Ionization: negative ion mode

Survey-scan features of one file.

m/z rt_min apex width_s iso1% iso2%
158.888 7.18 9.9e1 348 - -
144.891 7.18 4.5e1 125 - -
308.775 7.30 4.7e1 50 - -
745.341 7.30 3.6e1 12 53 -
303.776 7.47 3.8e1 12 - -
306.778 7.57 6.1e1 9 - -
302.780 7.60 5.7e1 6 - -
146.894 7.70 6.2e1 261 - -
306.774 7.70 4.9e1 23 - -
304.776 7.75 5.6e1 57 - -
303.782 7.75 3.5e1 13 - -
302.777 8.08 4.9e1 54 - -
310.778 8.08 3.9e1 19 - -
308.772 8.21 4.9e1 17 - -
306.777 8.21 4.4e1 37 - -
143.894 8.25 4.1e1 55 - -
304.775 8.35 4.8e1 18 - -
303.780 8.40 3.5e1 11 - -
270.858 8.43 3.5e1 78 - -
305.775 8.50 4.3e1 16 - -
305.773 8.55 3.7e1 6 - -
307.776 8.55 3.6e1 22 - -
144.889 8.74 4.8e1 7 - -
304.776 8.76 5.0e1 28 - -
305.775 8.79 3.7e1 16 - -
302.779 8.81 3.8e1 12 - -
306.774 8.86 4.4e1 55 - -
102.936 8.88 3.7e1 12 - -
270.855 8.95 3.7e1 18 - -
308.774 8.96 3.9e1 31 - -
782.910 9.03 4.8e1 9 - -
307.776 9.03 3.5e1 22 - -
530.073 9.05 1.0e2 19 - -
635.000 9.06 1.0e2 19 - -
636.998 9.06 8.7e1 14 39 -
531.058 9.06 6.3e1 12 - -
526.073 9.06 5.3e1 11 - -
632.972 9.06 4.5e1 13 43 -
784.923 9.06 4.3e1 13 - -
780.895 9.06 4.1e1 12 - -
778.893 9.06 3.7e1 17 - -
632.983 9.10 4.5e1 6 43 -
143.894 9.12 3.5e1 56 - -
140.895 9.30 3.4e1 118 - -
304.777 9.32 4.8e1 40 - -
304.774 9.39 4.1e1 7 - -
302.773 9.44 3.5e1 10 - -
144.891 9.56 4.9e1 96 - -
344.847 9.69 3.5e1 7 - -
304.775 10.02 4.4e1 6 - -
174.859 10.07 3.6e1 62 - -
102.934 10.20 4.1e1 7 - -
344.847 10.24 3.5e1 26 - -
102.936 10.41 3.8e1 12 - -
144.887 10.41 3.5e1 12 - -
100.964 10.42 9.1e1 558 - -
146.891 10.51 4.4e1 12 - -
200.890 10.54 3.4e1 13 - -
174.861 10.61 4.1e1 30 - -
144.890 10.65 3.5e1 27 - -
144.891 11.00 4.0e1 17 - -
102.936 11.00 3.8e1 10 - -
164.889 11.21 6.8e1 41 - -
156.889 11.27 6.2e1 94 - -
102.932 11.29 3.7e1 22 - -
265.140 11.67 1.0e2 17 - -
162.887 11.77 1.2e2 46 - -
164.890 11.85 6.5e1 12 - -
146.894 11.95 3.6e1 23 - -
200.887 12.06 6.1e1 80 - -
102.932 12.18 3.5e1 99 - -
100.930 12.21 6.1e1 94 - -
174.859 12.23 5.0e1 29 - -
162.885 12.53 8.7e1 10 - -
100.929 12.55 5.8e1 8 - -
159.889 12.58 5.5e1 78 - -
164.887 12.58 5.4e1 28 - -
174.859 12.58 5.2e1 39 - -
200.887 12.60 6.3e1 15 - -
164.889 12.70 5.1e1 10 - -
162.887 12.72 9.4e1 104 - -
158.888 12.77 4.5e1 38 - -
340.852 12.86 3.4e1 45 - -
485.271 12.92 1.3e2 22 - -
200.886 13.04 6.6e1 88 - -
164.889 13.04 5.8e1 17 - -
174.858 13.15 3.9e1 6 - -
161.887 13.16 3.9e1 33 - -
309.164 13.32 5.2e1 16 - -
309.168 13.43 4.1e1 7 - -
156.890 13.47 4.1e1 61 - -
117.924 13.69 3.9e1 142 - -
159.888 13.98 4.3e1 46 - -
174.859 14.25 4.8e1 48 - -
823.513 14.27 3.6e1 10 - -
200.886 14.40 6.3e1 42 - -
822.512 14.45 6.3e1 29 - -
164.890 14.45 3.7e1 12 - -
822.504 14.54 6.1e1 36 - -
353.189 14.57 3.8e1 11 - -
353.188 14.64 4.7e1 19 - -
158.889 15.03 4.2e1 27 - -
200.849 15.03 3.6e1 11 - -
118.924 15.08 3.5e1 32 - -
159.889 15.12 7.5e1 62 - -
146.895 15.12 4.3e1 51 - -
199.846 15.13 3.9e1 19 - -
162.888 15.24 1.1e2 71 - -
262.809 15.24 3.8e1 9 - -
259.812 15.24 3.8e1 19 - -
325.178 15.27 4.1e1 28 - -
156.890 15.30 5.6e1 48 - -
116.922 15.34 3.5e2 167 - -
822.511 15.36 4.9e1 15 - -
160.888 15.39 7.6e1 78 - -
240.863 15.39 5.3e1 32 - -
143.895 15.42 4.2e1 47 - -
164.891 15.44 5.3e1 11 - -
161.889 15.46 5.3e1 65 - -
158.888 15.46 5.1e1 58 - -
237.862 15.46 3.9e1 27 - -
821.528 15.49 3.7e1 8 - -
118.924 15.54 3.9e1 27 - -
144.888 15.56 4.8e1 23 - -
713.156 15.58 4.9e1 8 - -
325.176 15.58 3.5e1 51 - -
164.889 15.59 5.1e1 30 - -
117.923 15.61 8.2e1 110 - -
925.213 15.61 4.7e1 28 - -
240.864 15.65 4.5e1 46 - -
713.166 15.66 5.3e1 13 - -
161.887 15.66 4.1e1 28 - -
714.542 15.66 3.7e1 9 - -
913.571 15.75 3.9e1 11 - -
355.149 15.76 7.5e1 7 - -
357.149 15.76 4.1e1 5 - -
959.574 15.78 1.2e2 10 55 25
144.888 15.78 4.2e1 7 - -
925.208 15.82 4.3e1 8 - -
159.890 15.85 5.7e1 18 - -
925.209 16.04 4.0e1 21 - -
134.891 16.07 5.5e1 69 - -
760.538 16.10 8.8e1 10 48 -
715.536 16.10 5.4e1 12 32 25
156.890 16.12 4.3e1 34 - -
162.889 16.14 5.6e1 32 - -
590.381 16.14 4.4e1 10 - -
714.531 16.16 1.3e2 9 35 -
278.976 16.17 3.4e1 7 - -
713.163 16.21 4.8e1 27 - -
115.914 16.22 5.0e2 174 - -
218.819 16.31 4.0e1 21 - -
234.812 16.38 5.5e1 48 - -
101.930 16.41 6.8e1 83 - -
200.852 16.46 1.9e2 93 - -
113.923 16.50 5.8e1 125 - -
100.929 16.51 3.1e2 144 - -
199.845 16.51 9.3e1 64 - -
384.700 16.51 4.5e1 16 - -
218.821 16.51 3.8e1 12 - -
159.890 16.51 3.4e1 12 - -
201.852 16.53 6.2e1 70 - -
805.600 16.61 3.7e1 17 - -
383.697 16.68 7.7e1 42 - -
126.904 16.73 3.4e1 29 - -
117.921 16.78 6.9e1 61 - -
925.219 16.82 4.0e1 13 - -
805.596 16.89 4.4e1 10 - -
117.920 16.90 5.7e1 11 - -
182.984 16.94 3.8e1 27 - -
293.171 17.04 1.0e2 42 23 -
806.604 17.06 3.9e1 10 - -
184.859 17.07 4.6e1 60 - -
134.891 17.07 4.3e1 35 - -
182.982 17.23 4.6e1 17 - -
485.276 17.29 3.8e1 17 - -
258.974 17.29 3.5e1 13 - -
101.931 17.31 6.0e1 41 - -
182.985 17.52 4.5e1 19 - -
418.997 17.53 6.5e1 36 - -
925.210 17.53 5.2e1 40 - -
692.528 17.53 3.8e1 27 - -
278.979 17.58 5.6e1 77 - -
162.889 17.58 4.1e1 26 - -
485.272 17.62 3.8e1 10 - -
167.872 17.62 3.7e1 12 - -
169.871 17.65 3.9e1 11 - -
144.916 17.69 3.9e1 10 - -
112.982 17.70 2.0e2 79 - -
805.603 17.70 8.7e1 47 - -
248.954 17.70 6.7e1 9 - -
325.179 17.70 3.8e1 15 - -
316.941 17.72 5.5e1 9 - -
158.904 17.74 6.7e1 11 - -
763.558 17.74 5.9e1 19 - -
691.518 17.75 5.8e1 66 - -
759.600 17.77 3.5e1 6 58 -
764.566 17.80 1.8e2 7 - -
429.786 17.80 1.1e2 10 - -
270.857 17.82 1.1e2 4 - -
